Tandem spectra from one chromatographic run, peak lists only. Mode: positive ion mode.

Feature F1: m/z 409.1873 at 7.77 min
109.0652, 323 | 119.0859, 302 |
161.0963, 288 | 173.0964, 314 |
177.0916, 278 | 187.1120, 291 |
215.1067, 393 | 227.1069, 285 |
231.1015, 293 | 239.1066, 314 |
243.1381, 349 | 253.1218, 315 |
257.1173, 319 | 271.1332, 487 |
289.1424, 297 | 299.1273, 375 |
299.1642, 287 | 313.1430, 412 |
315.1585, 432 | 329.1744, 337 |
331.1532, 517 | 359.1485, 394 |
373.1635, 311 | 375.1798, 405 |
391.1751, 671 | 393.1906, 408 |
407.2045, 358 | 409.1839, 999

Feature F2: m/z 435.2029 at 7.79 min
81.0705, 471 | 109.0653, 236 |
119.0857, 192 | 126.0918, 157 |
133.1012, 141 | 135.0805, 155 |
137.0599, 152 | 155.0702, 341 |
159.0806, 312 | 161.0964, 203 |
163.0753, 154 | 167.0622, 166 |
195.0571, 156 | 199.1118, 138 |
203.1067, 148 | 239.1065, 140 |
241.1222, 153 | 255.1376, 152 |
269.1175, 141 | 269.1539, 165 |
357.1692, 139 | 387.1438, 140 |
399.1798, 161 | 401.1962, 141 |
417.1904, 208 | 419.1694, 169 |
433.1841, 412 | 435.1990, 999

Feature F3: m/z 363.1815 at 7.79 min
157.1012, 204 | 199.1117, 286 |
201.0911, 221 | 203.1070, 218 |
211.1122, 229 | 215.1069, 244 |
225.0912, 208 | 225.1274, 221 |
227.1065, 255 | 229.1223, 236 |
241.1223, 258 | 243.1014, 230 |
243.1381, 230 | 257.1178, 211 |
257.1536, 221 | 271.0962, 220 |
271.1330, 262 | 285.1486, 347 |
287.1276, 224 | 301.1434, 247 |
303.1216, 272 | 303.1579, 334 |
317.1738, 245 | 331.1523, 257 |
345.1695, 405 | 347.1848, 226 |
361.1627, 355 | 363.1780, 999

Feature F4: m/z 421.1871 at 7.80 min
109.0652, 111 | 119.0858, 120 |
133.1010, 125 | 147.0806, 108 |
157.1012, 123 | 173.0961, 165 |
173.1327, 138 | 199.1120, 105 |
213.0913, 110 | 215.1070, 108 |
227.1069, 117 | 255.1376, 127 |
267.1381, 116 | 271.1329, 120 |
283.1332, 114 | 301.1429, 106 |
329.1381, 109 | 343.1536, 158 |
345.1697, 104 | 359.1850, 107 |
371.1491, 107 | 389.1591, 112 |
403.1750, 170 | 403.2116, 108 |
405.1915, 104 | 419.1724, 196 |
419.2004, 203 | 421.1839, 999

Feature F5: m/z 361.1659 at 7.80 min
107.0860, 140 | 157.1015, 131 |
159.0805, 121 | 171.1171, 131 |
173.0963, 133 | 199.1118, 134 |
201.0908, 124 | 211.1117, 148 |
213.0908, 121 | 213.1276, 127 |
227.1067, 149 | 229.1228, 135 |
241.1224, 212 | 243.1382, 122 |
255.1380, 173 | 269.1174, 159 |
271.1324, 153 | 283.1329, 223 |
285.1489, 162 | 287.1274, 129 |
299.1643, 142 | 301.1429, 238 |
315.1583, 131 | 329.1378, 167 |
343.1535, 196 | 345.1696, 169 |
359.1844, 238 | 361.1628, 999

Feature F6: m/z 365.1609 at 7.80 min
157.1014, 250 | 161.0962, 238 |
173.0964, 238 | 199.1119, 236 |
201.0914, 247 | 215.1068, 244 |
217.1226, 262 | 227.1068, 290 |
229.1226, 246 | 231.1018, 251 |
243.1383, 287 | 245.1177, 297 |
259.1335, 243 | 271.1326, 276 |
273.1126, 257 | 287.1272, 305 |
289.1433, 283 | 303.1582, 304 |
305.1372, 304 | 329.1747, 235 |
331.1540, 318 | 333.1319, 236 |
347.1478, 291 | 347.1844, 394 |
349.1642, 320 | 363.1398, 274 |
363.1780, 523 | 365.1565, 999

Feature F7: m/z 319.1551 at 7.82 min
91.0548, 154 | 119.0858, 152 |
145.1013, 159 | 157.1013, 182 |
159.1168, 154 | 171.1169, 225 |
173.0963, 203 | 185.0963, 168 |
187.1120, 152 | 199.1118, 233 |
201.0913, 167 | 203.1068, 158 |
213.1275, 189 | 215.1070, 167 |
217.1226, 183 | 227.1070, 166 |
241.1223, 201 | 243.1380, 186 |
245.1173, 325 | 257.1535, 164 |
259.0969, 180 | 259.1331, 356 |
273.1477, 191 | 287.1276, 190 |
301.1435, 236 | 317.1369, 186 |
317.1740, 288 | 319.1525, 999

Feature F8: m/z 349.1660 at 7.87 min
157.1012, 178 | 171.1167, 218 |
187.1117, 208 | 189.0911, 180 |
203.1067, 175 | 211.1118, 186 |
213.1273, 171 | 215.1068, 237 |
225.1277, 165 | 227.1062, 163 |
229.1222, 235 | 243.1380, 241 |
245.1174, 192 | 257.1171, 202 |
271.1330, 318 | 273.1484, 218 |
287.1643, 211 | 289.1069, 178 |
289.1429, 311 | 303.1581, 210 |
315.1583, 180 | 317.1372, 297 |
331.1535, 304 | 331.1898, 183 |
333.1686, 224 | 347.1468, 275 |
347.1822, 327 | 349.1623, 999

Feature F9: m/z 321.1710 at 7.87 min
133.1013, 109 | 145.1013, 121 |
157.1014, 110 | 159.0806, 109 |
159.1169, 116 | 161.0963, 110 |
171.1169, 117 | 173.0962, 142 |
187.1118, 115 | 191.1068, 106 |
201.0910, 132 | 201.1275, 129 |
203.1066, 141 | 215.1068, 111 |
217.1225, 108 | 229.1223, 108 |
233.1170, 108 | 243.1015, 123 |
243.1382, 170 | 245.1172, 118 |
261.1115, 167 | 261.1478, 163 |
275.1638, 106 | 289.1065, 107 |
289.1432, 163 | 303.1588, 263 |
305.1743, 118 | 321.1674, 999

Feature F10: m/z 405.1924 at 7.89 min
95.0860, 114 | 119.0858, 122 |
133.1012, 114 | 135.0808, 127 |
145.1015, 115 | 157.1012, 142 |
173.0960, 119 | 185.0963, 118 |
199.1119, 131 | 211.1120, 134 |
225.1274, 119 | 227.1067, 143 |
241.1218, 134 | 253.1223, 128 |
267.1376, 146 | 269.1171, 114 |
281.1540, 129 | 299.1279, 121 |
299.1646, 148 | 313.1439, 148 |
327.1223, 114 | 327.1604, 121 |
345.1682, 173 | 373.1641, 170 |
387.1803, 254 | 403.1738, 271 |
403.2107, 125 | 405.1894, 999

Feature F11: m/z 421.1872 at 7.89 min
83.0496, 124 | 107.0859, 123 |
119.0858, 125 | 121.1015, 121 |
123.0807, 125 | 159.0805, 136 |
199.1118, 132 | 201.0910, 135 |
229.1229, 152 | 239.1424, 132 |
241.1227, 136 | 267.1379, 148 |
269.1159, 127 | 283.1330, 199 |
285.1121, 119 | 285.1483, 119 |
293.1714, 186 | 301.1438, 144 |
329.1381, 123 | 341.1746, 119 |
343.1534, 158 | 387.1804, 121 |
389.1593, 203 | 403.1747, 228 |
405.1933, 146 | 419.1681, 316 |
419.2045, 266 | 421.1835, 999

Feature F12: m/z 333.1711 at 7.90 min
133.1014, 161 | 157.1013, 166 |
171.1169, 176 | 173.0963, 202 |
185.0963, 168 | 185.1327, 163 |
187.1120, 164 | 199.1120, 203 |
203.1069, 297 | 213.0911, 166 |
213.1277, 174 | 215.1069, 208 |
227.1068, 173 | 229.1225, 198 |
233.1174, 241 | 243.1381, 157 |
255.1377, 210 | 259.1332, 161 |
265.1435, 248 | 271.1331, 155 |
273.1127, 216 | 273.1482, 275 |
287.1641, 194 | 301.1432, 191 |
315.1591, 260 | 331.1530, 229 |
331.1898, 391 | 333.1677, 999

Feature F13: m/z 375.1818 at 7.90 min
81.0705, 111 | 119.0858, 135 |
121.1014, 120 | 133.1011, 108 |
173.0963, 127 | 183.1171, 118 |
199.1118, 122 | 211.1120, 131 |
213.1276, 127 | 215.1070, 109 |
229.1223, 106 | 239.1065, 120 |
241.1225, 127 | 255.1014, 111 |
255.1376, 105 | 257.1172, 110 |
269.1170, 128 | 269.1537, 138 |
271.1329, 116 | 283.1331, 124 |
297.1491, 139 | 315.1216, 129 |
315.1579, 182 | 329.1743, 132 |
343.1538, 167 | 357.1697, 138 |
373.1610, 110 | 375.1789, 999

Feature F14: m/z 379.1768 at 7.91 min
133.1014, 200 | 147.1042, 202 |
171.1170, 220 | 173.0963, 216 |
199.1115, 213 | 203.1065, 224 |
227.1068, 195 | 241.1221, 329 |
243.1013, 195 | 243.1384, 224 |
245.1173, 237 | 259.1335, 238 |
269.1171, 196 | 273.1489, 194 |
285.1487, 258 | 286.2165, 284 |
287.1275, 247 | 301.1439, 299 |
303.1226, 192 | 315.1583, 217 |
317.1736, 252 | 319.1526, 261 |
345.1694, 251 | 347.1483, 251 |
361.1642, 333 | 377.1560, 366 |
377.1940, 375 | 379.1718, 999

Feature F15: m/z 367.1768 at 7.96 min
107.0861, 430 | 119.0859, 521 |
121.1014, 471 | 123.0808, 433 |
133.1013, 439 | 145.1014, 414 |
157.1014, 492 | 159.0807, 448 |
161.0960, 407 | 173.0963, 454 |
177.0912, 429 | 187.1120, 630 |
215.1068, 553 | 229.1223, 599 |
233.1171, 416 | 243.1380, 439 |
247.1329, 407 | 259.1330, 438 |
271.1334, 434 | 275.1279, 523 |
289.1432, 684 | 317.1380, 532 |
333.1696, 631 | 335.1475, 481 |
349.1629, 832 | 351.1797, 483 |
365.1941, 837 | 367.1733, 999

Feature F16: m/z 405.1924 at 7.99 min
95.0860, 119 | 107.0859, 119 |
109.0652, 141 | 135.0805, 136 |
149.0963, 123 | 173.0965, 146 |
199.1120, 130 | 213.1276, 120 |
225.1274, 140 | 227.1069, 130 |
229.1225, 131 | 253.1218, 148 |
255.1379, 139 | 267.1380, 139 |
281.1542, 123 | 285.1482, 150 |
297.1490, 127 | 313.1428, 154 |
327.1597, 188 | 345.1688, 177 |
355.1554, 128 | 373.1270, 130 |
373.1638, 186 | 387.1799, 232 |
389.1955, 128 | 403.1737, 221 |
403.2108, 248 | 405.1893, 999

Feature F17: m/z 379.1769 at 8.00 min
123.0808, 202 | 161.0963, 193 |
199.1119, 213 | 215.1070, 193 |
241.1226, 212 | 243.1011, 190 |
243.1381, 200 | 245.1174, 212 |
255.1380, 227 | 257.1534, 329 |
259.1333, 256 | 273.1484, 202 |
285.1486, 336 | 287.1284, 266 |
299.1641, 208 | 301.1431, 332 |
303.1584, 246 | 317.1742, 517 |
319.1527, 257 | 329.1385, 207 |
331.1538, 219 | 345.1698, 450 |
347.1481, 225 | 361.1641, 332 |
363.1800, 326 | 377.1568, 345 |
377.1949, 406 | 379.1737, 999

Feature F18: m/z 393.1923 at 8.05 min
109.0650, 227 | 123.0807, 189 |
173.0961, 202 | 185.0960, 204 |
189.0909, 206 | 199.1118, 195 |
213.1273, 198 | 229.1225, 242 |
233.1176, 219 | 241.1222, 219 |
243.1382, 204 | 255.1020, 192 |
255.1378, 282 | 283.1328, 253 |
299.1645, 191 | 301.1434, 224 |
315.1582, 286 | 317.1380, 195 |
318.1385, 268 | 333.1658, 192 |
343.1541, 249 | 345.1692, 201 |
357.1692, 237 | 359.1854, 228 |
361.1637, 276 | 375.1793, 378 |
391.1737, 246 | 393.1891, 999

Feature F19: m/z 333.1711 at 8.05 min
145.1014, 161 | 157.1014, 174 |
159.1169, 182 | 171.1169, 178 |
173.0963, 201 | 185.0965, 177 |
185.1328, 167 | 187.1119, 234 |
199.1119, 208 | 213.0913, 215 |
213.1277, 224 | 215.1070, 231 |
227.1068, 219 | 227.1431, 182 |
229.1225, 202 | 255.1380, 225 |
257.1176, 187 | 257.1535, 164 |
259.1334, 190 | 271.1693, 165 |
273.1124, 253 | 273.1485, 346 |
287.1641, 232 | 301.1435, 253 |
315.1593, 302 | 331.1528, 250 |
331.1893, 264 | 333.1673, 999

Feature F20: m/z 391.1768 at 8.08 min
107.0861, 104 | 133.1014, 112 |
145.1011, 111 | 173.0964, 106 |
175.1120, 112 | 225.1271, 105 |
229.1226, 111 | 239.1067, 110 |
243.1380, 115 | 253.1221, 137 |
255.1379, 105 | 257.1172, 111 |
269.1542, 111 | 271.1330, 165 |
283.1327, 115 | 285.1491, 119 |
299.1268, 127 | 313.1432, 153 |
315.1588, 109 | 329.1743, 133 |
331.1520, 124 | 359.1477, 145 |
373.1645, 160 | 373.2014, 114 |
375.1798, 143 | 389.1582, 167 |
389.1938, 297 | 391.1738, 999

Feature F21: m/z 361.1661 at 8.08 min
107.0858, 152 | 123.0808, 132 |
157.1013, 166 | 171.1169, 134 |
187.1118, 158 | 199.1118, 169 |
215.1069, 151 | 227.1066, 162 |
241.1224, 229 | 241.1586, 145 |
243.1378, 131 | 255.1382, 169 |
257.1536, 165 | 269.1172, 140 |
273.1483, 131 | 275.1645, 241 |
283.1336, 184 | 285.1489, 160 |
299.1645, 177 | 301.1433, 262 |
315.1585, 161 | 327.1593, 133 |
329.1379, 217 | 329.1741, 155 |
343.1537, 194 | 345.1698, 159 |
359.1840, 332 | 361.1630, 999

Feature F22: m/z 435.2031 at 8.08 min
107.0858, 115 | 109.0652, 146 |
119.0858, 144 | 121.1014, 121 |
123.0806, 120 | 135.0804, 136 |
147.0807, 133 | 163.0752, 111 |
171.1168, 112 | 173.0959, 117 |
177.0908, 112 | 187.1117, 115 |
193.0857, 108 | 199.1123, 130 |
227.1059, 120 | 253.1220, 111 |
269.1534, 109 | 283.1323, 111 |
343.1535, 111 | 357.1702, 151 |
401.1607, 135 | 401.1909, 136 |
403.1741, 108 | 417.1904, 182 |
419.2060, 120 | 433.1829, 368 |
433.2205, 261 | 435.1991, 999

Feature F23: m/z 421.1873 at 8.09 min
95.0861, 114 | 109.0652, 119 |
119.0856, 113 | 121.1013, 115 |
123.0807, 107 | 145.1015, 112 |
171.1169, 127 | 173.0963, 108 |
215.1070, 108 | 229.1223, 111 |
241.1225, 134 | 257.1174, 119 |
265.1221, 111 | 283.1330, 128 |
288.2894, 197 | 327.1588, 107 |
329.1384, 105 | 343.1537, 134 |
387.1801, 109 | 388.2115, 134 |
389.1586, 141 | 390.2194, 355 |
403.1744, 159 | 403.2116, 114 |
405.1903, 146 | 419.1684, 210 |
419.2050, 237 | 421.1832, 999

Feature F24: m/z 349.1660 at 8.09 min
109.0651, 191 | 157.1011, 195 |
171.1169, 199 | 173.0959, 204 |
187.1118, 222 | 199.1118, 203 |
201.0912, 211 | 211.1116, 178 |
213.1272, 182 | 215.1069, 186 |
225.1272, 183 | 227.1066, 192 |
229.1224, 293 | 243.1380, 205 |
245.1175, 219 | 257.1172, 253 |
271.1328, 268 | 273.1482, 213 |
287.1638, 261 | 289.1429, 288 |
303.1580, 178 | 317.1380, 299 |
331.1537, 292 | 331.1896, 202 |
333.1684, 229 | 347.1464, 275 |
347.1839, 412 | 349.1621, 999

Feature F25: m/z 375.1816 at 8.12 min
95.0860, 118 | 107.0860, 119 |
171.1168, 118 | 173.0962, 117 |
211.1118, 125 | 215.1068, 125 |
227.1068, 114 | 229.1222, 124 |
241.1222, 149 | 243.1385, 116 |
255.1010, 118 | 255.1381, 129 |
257.1170, 120 | 269.1173, 116 |
269.1534, 135 | 283.1326, 148 |
297.1490, 198 | 299.1640, 112 |
301.1436, 147 | 315.1208, 135 |
315.1577, 207 | 317.1374, 112 |
329.1740, 178 | 343.1548, 167 |
357.1692, 205 | 373.1620, 153 |
373.2001, 138 | 375.1789, 999

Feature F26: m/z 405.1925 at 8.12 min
81.0705, 113 | 83.0498, 137 |
109.0651, 136 | 119.0857, 133 |
121.1014, 110 | 123.0808, 118 |
157.1014, 115 | 187.1119, 121 |
225.1277, 128 | 239.1062, 112 |
253.1221, 135 | 267.1376, 122 |
269.1171, 110 | 285.1498, 128 |
299.1653, 114 | 313.1433, 125 |
327.1599, 153 | 329.1743, 110 |
345.1315, 125 | 345.1698, 135 |
355.1541, 109 | 373.1280, 110 |
373.1643, 168 | 387.1803, 169 |
389.1955, 139 | 403.1752, 256 |
403.2068, 239 | 405.1891, 999

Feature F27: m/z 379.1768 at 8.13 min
93.0704, 232 | 109.0653, 213 |
173.0810, 478 | 187.1121, 226 |
225.1275, 223 | 227.1069, 272 |
229.1228, 261 | 241.1223, 276 |
243.1383, 232 | 245.1176, 221 |
259.1334, 217 | 271.1335, 210 |
285.1487, 262 | 286.2167, 511 |
287.1277, 230 | 301.1434, 311 |
303.1586, 232 | 315.1587, 221 |
317.1735, 219 | 319.1516, 254 |
343.1540, 227 | 345.1693, 283 |
347.1493, 251 | 361.1635, 310 |
363.1794, 240 | 377.1575, 476 |
377.1949, 461 | 379.1732, 999

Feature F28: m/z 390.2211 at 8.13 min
81.0706, 12 | 91.0548, 13 |
93.0703, 9 | 95.0861, 10 |
105.0703, 10 | 119.0857, 15 |
121.1015, 9 | 131.0856, 14 |
133.1013, 9 | 145.1012, 10 |
157.1014, 9 | 159.1168, 20 |
164.1072, 17 | 208.1328, 10 |
225.1275, 8 | 269.1534, 9 |
271.1330, 9 | 283.1330, 9 |
311.1637, 10 | 329.1750, 10 |
331.1541, 8 | 345.1688, 8 |
354.2428, 27 | 359.1479, 10 |
371.1837, 10 | 373.1636, 10 |
388.3212, 13 | 390.2193, 999

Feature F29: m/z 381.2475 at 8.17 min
81.0706, 88 | 93.0704, 126 |
95.0861, 111 | 105.0704, 81 |
107.0859, 95 | 109.0651, 96 |
119.0858, 99 | 121.1014, 101 |
123.0808, 95 | 133.1013, 114 |
147.0806, 82 | 157.1012, 85 |
159.1169, 94 | 161.0964, 85 |
171.1167, 94 | 173.0962, 82 |
177.1276, 100 | 203.1069, 88 |
243.1380, 97 | 285.1476, 89 |
303.1587, 132 | 305.1376, 92 |
317.1735, 86 | 331.1539, 112 |
345.1693, 102 | 349.1641, 82 |
363.1790, 116 | 381.2460, 999

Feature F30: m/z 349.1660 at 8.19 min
107.0860, 244 | 109.0652, 213 |
112.1124, 222 | 159.0806, 217 |
159.1170, 219 | 171.1169, 243 |
173.0963, 254 | 185.0962, 211 |
187.1120, 220 | 203.1069, 217 |
211.1120, 220 | 215.1068, 258 |
229.1224, 333 | 243.1380, 316 |
257.1175, 237 | 271.1328, 345 |
273.1486, 283 | 287.1642, 241 |
289.1430, 331 | 303.1582, 220 |
315.1587, 225 | 317.1380, 278 |
331.1532, 284 | 331.1893, 227 |
333.1687, 212 | 347.1475, 345 |
347.1841, 511 | 349.1620, 999

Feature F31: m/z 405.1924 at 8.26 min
95.0861, 117 | 107.0858, 138 |
119.0858, 141 | 133.1015, 117 |
135.0807, 122 | 151.0755, 133 |
187.1118, 122 | 199.1121, 123 |
227.1069, 124 | 229.1225, 136 |
241.1227, 118 | 253.1222, 130 |
255.1379, 118 | 267.1381, 122 |
283.1325, 116 | 285.1486, 154 |
313.1424, 133 | 327.1593, 145 |
329.1740, 122 | 331.1526, 119 |
345.1680, 146 | 373.1270, 128 |
373.1647, 199 | 387.1810, 204 |
389.1957, 136 | 403.1736, 264 |
403.2101, 231 | 405.1890, 999

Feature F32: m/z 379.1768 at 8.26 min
95.0862, 230 | 107.0860, 223 |
119.0858, 231 | 133.1012, 227 |
145.1013, 225 | 173.0965, 221 |
185.0966, 216 | 201.1277, 231 |
215.1067, 259 | 241.1220, 244 |
245.1177, 248 | 257.1181, 216 |
257.1532, 222 | 259.1331, 306 |
269.1174, 218 | 285.1494, 278 |
287.1278, 301 | 299.1641, 225 |
301.1433, 418 | 317.1737, 285 |
319.1517, 268 | 345.1694, 401 |
347.1487, 266 | 361.1627, 338 |
363.1793, 294 | 377.1567, 355 |
377.1938, 531 | 379.1738, 999

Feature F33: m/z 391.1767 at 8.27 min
93.0704, 124 | 107.0859, 137 |
109.0651, 130 | 119.0859, 145 |
133.1012, 132 | 145.1011, 129 |
203.1069, 134 | 227.1069, 136 |
229.1227, 145 | 241.1226, 151 |
243.1378, 140 | 255.1381, 163 |
269.1536, 129 | 271.1325, 138 |
285.1486, 148 | 299.1276, 147 |
299.1643, 135 | 313.1433, 168 |
315.1589, 144 | 327.1586, 135 |
331.1529, 229 | 357.1704, 127 |
373.1638, 193 | 373.2009, 132 |
375.1801, 176 | 389.1577, 196 |
389.1938, 294 | 391.1732, 999

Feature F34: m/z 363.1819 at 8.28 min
123.0806, 200 | 145.1012, 181 |
151.0755, 552 | 157.1012, 190 |
171.1168, 198 | 173.0962, 196 |
183.1019, 224 | 187.0965, 200 |
203.1067, 184 | 211.1121, 208 |
215.1278, 192 | 225.1275, 191 |
227.1068, 210 | 229.1224, 209 |
243.1380, 245 | 257.1532, 196 |
259.1336, 176 | 271.1326, 208 |
285.1123, 176 | 285.1487, 326 |
303.1581, 254 | 329.1745, 199 |
331.1533, 246 | 345.1689, 345 |
347.1847, 180 | 361.1625, 349 |
361.1993, 262 | 363.1784, 999

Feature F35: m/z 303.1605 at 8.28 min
95.0860, 129 | 145.1013, 155 |
157.1013, 185 | 171.1169, 172 |
173.0963, 137 | 173.1327, 142 |
183.1171, 171 | 185.0962, 139 |
187.1118, 155 | 197.1326, 158 |
199.1119, 165 | 201.0911, 143 |
201.1273, 147 | 215.1069, 158 |
225.1275, 133 | 229.1225, 208 |
243.1020, 218 | 243.1381, 324 |
245.1174, 211 | 245.1538, 126 |
255.1579, 151 | 257.1537, 233 |
271.1328, 131 | 285.1486, 209 |
287.1644, 164 | 301.1433, 147 |
301.1800, 243 | 303.1573, 999

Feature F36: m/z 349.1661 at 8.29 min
119.0858, 215 | 123.0807, 215 |
137.0962, 226 | 157.1013, 201 |
161.0961, 234 | 171.1168, 222 |
173.0962, 219 | 185.0961, 211 |
189.0911, 199 | 201.1278, 199 |
215.1071, 227 | 227.1068, 218 |
229.1225, 286 | 241.1223, 211 |
243.1380, 260 | 257.1171, 213 |
271.1332, 327 | 273.1486, 265 |
287.1643, 292 | 289.1432, 358 |
315.1597, 230 | 317.1379, 297 |
331.1536, 245 | 331.1891, 245 |
333.1682, 228 | 347.1461, 330 |
347.1840, 409 | 349.1623, 999

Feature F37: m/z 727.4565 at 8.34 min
81.0705, 95 | 83.0497, 113 |
91.0547, 82 | 93.0703, 98 |
95.0496, 120 | 95.0859, 116 |
99.0446, 91 | 105.0703, 94 |
107.0859, 110 | 109.0649, 140 |
109.1015, 93 | 111.0444, 86 |
119.0857, 104 | 121.0651, 88 |
121.1015, 95 | 123.0805, 106 |
125.0599, 79 | 133.1011, 98 |
135.0806, 130 | 157.1015, 87 |
159.0807, 80 | 161.0961, 84 |
173.0963, 102 | 175.0757, 86 |
231.1020, 77 | 709.4444, 137 |
710.4458, 74 | 727.4543, 999

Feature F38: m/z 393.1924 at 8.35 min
95.0862, 222 | 107.0860, 166 |
119.0857, 178 | 123.0806, 160 |
133.1012, 215 | 157.1012, 164 |
173.0964, 158 | 175.1116, 170 |
213.1270, 159 | 227.1068, 181 |
229.1223, 184 | 241.1222, 183 |
255.1378, 210 | 273.1487, 164 |
287.1641, 162 | 299.1640, 169 |
301.1430, 213 | 315.1588, 284 |
331.1879, 159 | 333.1678, 212 |
343.1544, 222 | 359.1851, 184 |
361.1638, 205 | 375.1791, 311 |
377.1948, 214 | 391.1736, 159 |
391.2059, 167 | 393.1892, 999

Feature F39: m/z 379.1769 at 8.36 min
119.0858, 274 | 135.0802, 269 |
187.1119, 300 | 199.1120, 274 |
225.1272, 267 | 241.1221, 383 |
245.1177, 287 | 257.1170, 280 |
257.1538, 303 | 259.1331, 398 |
273.1488, 281 | 283.1335, 277 |
285.1485, 332 | 287.1282, 313 |
299.1639, 280 | 301.1433, 373 |
303.1583, 271 | 317.1742, 334 |
319.1519, 369 | 329.1380, 287 |
345.1691, 454 | 347.1479, 319 |
361.1623, 305 | 361.2001, 371 |
363.1792, 331 | 377.1562, 434 |
377.1948, 545 | 379.1737, 999

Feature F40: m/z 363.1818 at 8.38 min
119.0858, 220 | 173.0811, 439 |
199.1119, 192 | 203.1067, 205 |
215.1068, 194 | 225.1274, 198 |
227.1068, 203 | 229.1227, 248 |
241.1224, 207 | 243.1021, 185 |
243.1381, 252 | 245.1173, 187 |
257.1177, 199 | 257.1539, 185 |
271.1332, 225 | 285.1487, 355 |
301.1432, 212 | 303.1216, 224 |
303.1581, 274 | 317.1737, 195 |
329.1748, 215 | 331.1536, 241 |
345.1692, 341 | 345.2055, 259 |
347.1850, 205 | 361.1620, 345 |
361.1999, 378 | 363.1784, 999

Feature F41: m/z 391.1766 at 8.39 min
95.0860, 122 | 107.0860, 136 |
109.0651, 116 | 119.0858, 122 |
133.1015, 130 | 201.0912, 119 |
211.1114, 113 | 225.1276, 113 |
227.1066, 125 | 229.1224, 142 |
241.1219, 114 | 243.1380, 125 |
255.1372, 135 | 269.1537, 121 |
271.1328, 127 | 285.1488, 128 |
299.1281, 131 | 313.1434, 131 |
315.1587, 133 | 329.1748, 139 |
331.1522, 173 | 357.1691, 130 |
359.1483, 142 | 373.1642, 155 |
373.2016, 165 | 375.1802, 188 |
389.1949, 221 | 391.1734, 999

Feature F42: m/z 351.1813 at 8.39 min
95.0860, 122 | 107.0860, 132 |
119.0857, 128 | 123.0807, 118 |
133.1014, 129 | 157.1014, 114 |
171.1170, 120 | 185.1326, 117 |
187.1118, 130 | 189.0911, 146 |
199.1116, 125 | 201.0912, 130 |
203.1071, 123 | 213.1275, 127 |
215.1071, 171 | 217.1227, 134 |
231.1021, 131 | 231.1383, 135 |
255.1380, 122 | 259.1330, 171 |
273.1490, 200 | 291.1585, 140 |
301.1432, 148 | 315.1591, 119 |
319.1529, 156 | 333.1686, 234 |
349.1994, 168 | 351.1780, 999

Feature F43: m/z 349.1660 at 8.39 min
95.0860, 232 | 119.0858, 219 |
121.1013, 201 | 133.1012, 208 |
149.0963, 207 | 157.1015, 216 |
171.1170, 251 | 173.0962, 223 |
177.0911, 215 | 185.0962, 222 |
187.1121, 251 | 213.1276, 205 |
215.1067, 218 | 229.1224, 311 |
257.1169, 258 | 271.1330, 355 |
273.1487, 261 | 275.1277, 212 |
287.1275, 209 | 287.1637, 239 |
289.1429, 326 | 315.1595, 219 |
317.1363, 224 | 331.1536, 300 |
331.1900, 277 | 347.1469, 280 |
347.1841, 496 | 349.1622, 999

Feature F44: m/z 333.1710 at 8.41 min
107.0860, 169 | 145.1012, 144 |
157.1015, 149 | 159.1169, 138 |
171.1168, 162 | 173.0964, 142 |
187.1119, 181 | 199.1119, 148 |
213.0912, 138 | 213.1276, 178 |
215.1069, 153 | 227.1069, 176 |
227.1430, 169 | 229.1224, 139 |
245.1174, 149 | 255.1379, 186 |
257.1172, 161 | 257.1531, 148 |
259.1332, 218 | 271.1691, 170 |
273.1122, 198 | 273.1485, 289 |
287.1638, 164 | 301.1432, 219 |
315.1588, 235 | 331.1526, 196 |
331.1895, 284 | 333.1676, 999

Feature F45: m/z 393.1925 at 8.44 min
81.0705, 233 | 95.0861, 296 |
107.0860, 215 | 109.0651, 257 |
119.0856, 214 | 123.0807, 248 |
173.0966, 246 | 187.1122, 214 |
201.1275, 216 | 213.1278, 220 |
215.1065, 249 | 229.1224, 253 |
241.1220, 238 | 255.1371, 247 |
283.1328, 227 | 297.1487, 236 |
299.1638, 226 | 301.1430, 239 |
315.1587, 416 | 319.1525, 246 |
333.1670, 283 | 343.1540, 256 |
345.1688, 233 | 357.1694, 252 |
361.1637, 285 | 375.1798, 409 |
377.1953, 264 | 393.1883, 999

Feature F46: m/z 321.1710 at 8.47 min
95.0860, 101 | 107.0860, 162 |
119.0859, 110 | 121.1015, 102 |
133.1014, 111 | 145.1013, 108 |
157.1013, 126 | 159.1171, 119 |
171.1170, 111 | 173.0964, 132 |
187.1120, 153 | 201.0912, 123 |
201.1276, 130 | 203.1068, 119 |
215.1070, 125 | 217.1226, 105 |
229.1226, 122 | 243.1382, 164 |
245.1177, 125 | 261.1117, 171 |
261.1480, 237 | 275.1635, 102 |
289.1068, 107 | 289.1435, 149 |
303.1588, 208 | 305.1738, 104 |
319.1893, 185 | 321.1680, 999

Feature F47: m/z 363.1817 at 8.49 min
91.0548, 206 | 109.0654, 200 |
143.0704, 261 | 145.1012, 181 |
151.0757, 223 | 173.0964, 182 |
199.1118, 217 | 203.1070, 205 |
213.1276, 183 | 215.1071, 203 |
227.1069, 216 | 229.1225, 227 |
241.1224, 204 | 243.1382, 201 |
245.1175, 194 | 257.1536, 205 |
271.1328, 195 | 285.1488, 230 |
287.1277, 197 | 287.1638, 219 |
303.1574, 267 | 329.1747, 319 |
331.1536, 224 | 345.1694, 268 |
347.1848, 210 | 361.1629, 324 |
361.2000, 452 | 363.1783, 999

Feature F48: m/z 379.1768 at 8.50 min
109.0652, 263 | 119.0858, 270 |
133.1013, 290 | 145.1014, 281 |
149.0599, 320 | 199.1120, 278 |
203.1067, 377 | 227.1067, 299 |
241.1224, 295 | 243.1381, 310 |
245.1175, 277 | 255.1015, 302 |
259.1331, 296 | 273.1120, 281 |
285.1486, 326 | 287.1277, 390 |
299.1640, 271 | 301.1437, 305 |
303.1579, 298 | 317.1741, 299 |
319.1518, 272 | 345.1687, 344 |
347.1483, 295 | 361.2004, 417 |
363.1805, 297 | 377.1577, 436 |
377.1945, 539 | 379.1735, 999

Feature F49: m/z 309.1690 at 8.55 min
95.0861, 24 | 109.1016, 23 |
119.0858, 24 | 121.1015, 32 |
123.0806, 21 | 145.1013, 23 |
147.0806, 21 | 159.0807, 21 |
161.0960, 20 | 171.1165, 21 |
173.0963, 21 | 187.1120, 22 |
189.0913, 21 | 191.1068, 23 |
203.1068, 20 | 219.0653, 24 |
231.1024, 20 | 231.1382, 24 |
233.1171, 19 | 247.1335, 24 |
249.1118, 23 | 249.1275, 20 |
249.1483, 32 | 275.1275, 29 |
277.1434, 24 | 307.1536, 52 |
307.1856, 32 | 309.1671, 999

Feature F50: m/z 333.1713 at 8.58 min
119.0858, 519 | 145.1014, 515 |
157.1013, 624 | 171.1171, 689 |
173.0963, 505 | 185.0963, 534 |
185.1328, 545 | 187.1120, 682 |
199.1120, 663 | 213.1277, 673 |
215.1070, 546 | 227.1070, 574 |
227.1432, 562 | 229.1225, 554 |
231.1381, 569 | 241.1224, 616 |
243.1382, 499 | 255.1381, 736 |
257.1537, 557 | 259.1332, 574 |
273.1127, 614 | 273.1488, 999 |
287.1640, 585 | 301.1436, 775 |
315.1592, 909 | 317.1742, 556 |
331.1533, 720 | 331.1899, 998

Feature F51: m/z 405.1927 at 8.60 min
81.0706, 130 | 95.0860, 145 |
107.0860, 184 | 109.0653, 135 |
133.1015, 152 | 135.0805, 144 |
145.1012, 155 | 149.0961, 142 |
159.1169, 135 | 161.0962, 156 |
187.1121, 157 | 199.1118, 135 |
225.1274, 138 | 253.1219, 129 |
269.1181, 131 | 285.1482, 151 |
297.1484, 131 | 327.1589, 162 |
345.1685, 201 | 357.1689, 142 |
371.1859, 141 | 373.1647, 186 |
387.1801, 196 | 387.2149, 140 |
389.1968, 133 | 403.1734, 263 |
403.2088, 405 | 405.1894, 999

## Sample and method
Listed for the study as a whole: Synechococcus, environmental samples
Mass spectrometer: Q Exactive HF-X
Preparation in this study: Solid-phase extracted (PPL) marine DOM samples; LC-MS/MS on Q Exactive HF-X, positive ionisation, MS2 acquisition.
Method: positive mode, MS2, Q Exactive HF-X
Project: DOM Interlab-LCMS 2021 - lab 18
